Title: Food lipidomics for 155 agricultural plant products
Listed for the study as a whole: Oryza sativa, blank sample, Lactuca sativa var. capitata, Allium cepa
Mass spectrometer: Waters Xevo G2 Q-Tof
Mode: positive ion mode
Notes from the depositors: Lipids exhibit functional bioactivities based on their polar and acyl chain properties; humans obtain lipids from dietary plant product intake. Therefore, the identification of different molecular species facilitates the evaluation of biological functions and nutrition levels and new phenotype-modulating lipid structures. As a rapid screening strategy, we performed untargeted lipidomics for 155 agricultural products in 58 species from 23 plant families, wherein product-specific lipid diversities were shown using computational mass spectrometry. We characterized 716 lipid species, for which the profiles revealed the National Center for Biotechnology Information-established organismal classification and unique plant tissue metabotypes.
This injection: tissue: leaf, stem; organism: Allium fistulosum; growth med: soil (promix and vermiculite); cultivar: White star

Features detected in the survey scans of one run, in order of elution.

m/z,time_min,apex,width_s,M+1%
163.150,7.87,4.1e2,13,-
689.485,7.87,4.0e2,29,-
111.092,7.87,2.9e2,9,-
839.766,7.90,1.7e3,10,60
891.679,7.90,1.4e3,5,-
986.833,7.90,1.3e3,8,-
630.581,7.90,8.0e2,11,-
926.788,7.90,7.8e2,21,-
963.679,7.90,6.3e2,8,40
877.709,7.90,4.7e2,15,-
171.148,7.90,4.3e2,18,-
1007.818,7.90,3.2e2,8,-
129.100,7.90,2.9e2,11,-
207.164,7.90,2.8e2,13,-
896.639,7.92,1.3e3,8,-
1013.851,7.92,1.1e3,8,-
879.740,7.92,9.0e2,10,-
880.753,7.95,9.5e2,7,-
954.813,7.95,6.1e2,7,-
925.818,7.95,5.8e2,8,-
941.818,7.95,3.5e2,8,-
971.807,7.95,2.8e2,8,-
954.786,7.98,8.0e2,6,-
1027.866,7.98,7.4e2,6,-
919.705,7.98,4.9e2,9,-
715.519,7.98,4.7e2,20,-
722.704,7.98,3.8e2,9,-
967.815,8.00,1.1e3,8,50
794.725,8.00,9.3e2,14,-
950.803,8.00,6.5e2,6,60
949.780,8.00,6.2e2,8,-
783.726,8.00,4.9e2,5,-
664.676,8.00,4.7e2,10,-
663.660,8.02,1.3e3,8,-
721.715,8.02,1.0e3,9,39
758.576,8.02,6.6e2,10,-
784.584,8.02,3.2e2,14,-
789.739,8.03,8.3e2,4,-
1130.306,8.03,6.0e2,5,-
392.292,8.03,4.2e2,9,-
795.742,8.03,3.5e2,8,-
746.679,8.04,8.2e2,4,-
660.632,8.04,3.1e2,5,-
699.637,8.05,1.5e3,4,36
964.819,8.05,8.3e2,3,-
766.662,8.05,8.0e2,4,-
892.535,8.05,5.1e2,3,-
876.789,8.05,5.0e2,5,-
275.282,8.05,4.1e2,2,-
641.587,8.06,8.5e2,6,45
790.752,8.06,5.8e2,4,-
810.755,8.06,5.1e2,2,-
734.737,8.07,1.3e3,4,-
780.664,8.07,9.1e2,5,-
963.812,8.07,6.8e2,4,-
902.715,8.07,6.3e2,3,-
783.714,8.07,4.7e2,5,-
759.573,8.07,3.8e2,4,-
188.960,8.08,1.5e3,4,-
538.452,8.08,8.4e2,4,-
735.725,8.08,5.6e2,4,-
716.522,8.08,4.6e2,5,-
944.695,8.08,3.1e2,5,-
927.739,8.09,3.8e2,4,-
207.157,8.09,3.2e2,6,-
782.730,8.10,8.6e2,4,-
479.519,8.10,4.4e2,4,-
710.471,8.10,4.2e2,3,-
549.538,8.10,3.5e2,5,-
834.748,8.10,3.0e2,5,60
911.807,8.11,1.2e3,3,-
630.616,8.11,1.1e3,4,58
714.504,8.11,1.0e3,18,-
809.739,8.11,8.7e2,7,-
795.593,8.11,6.4e2,5,-
712.487,8.11,4.5e2,3,-
167.035,8.11,4.0e2,11,-
409.380,8.12,1.1e3,4,-
177.164,8.12,5.7e2,3,-
1070.359,8.12,5.6e2,2,-
886.573,8.12,4.0e2,2,77
708.687,8.12,3.9e2,5,-
910.776,8.12,1.4e3,4,67
893.534,8.12,8.4e2,6,-
782.557,8.12,8.1e2,9,51
812.632,8.12,7.0e2,4,-
758.566,8.12,6.5e2,4,61
688.494,8.12,6.3e2,18,-
952.806,8.12,4.5e2,3,-
691.505,8.12,4.0e2,10,-
665.616,8.12,3.7e2,3,-
1069.327,8.12,3.6e2,5,-
903.503,8.12,3.4e2,3,-
689.517,8.12,3.3e2,6,-
338.344,8.12,2.8e2,4,-
773.521,8.12,9.6e2,2,33
1068.359,8.12,5.7e2,3,-
772.521,8.12,5.3e2,3,-
796.628,8.12,5.2e2,3,-
1467.008,8.12,5.0e2,4,-
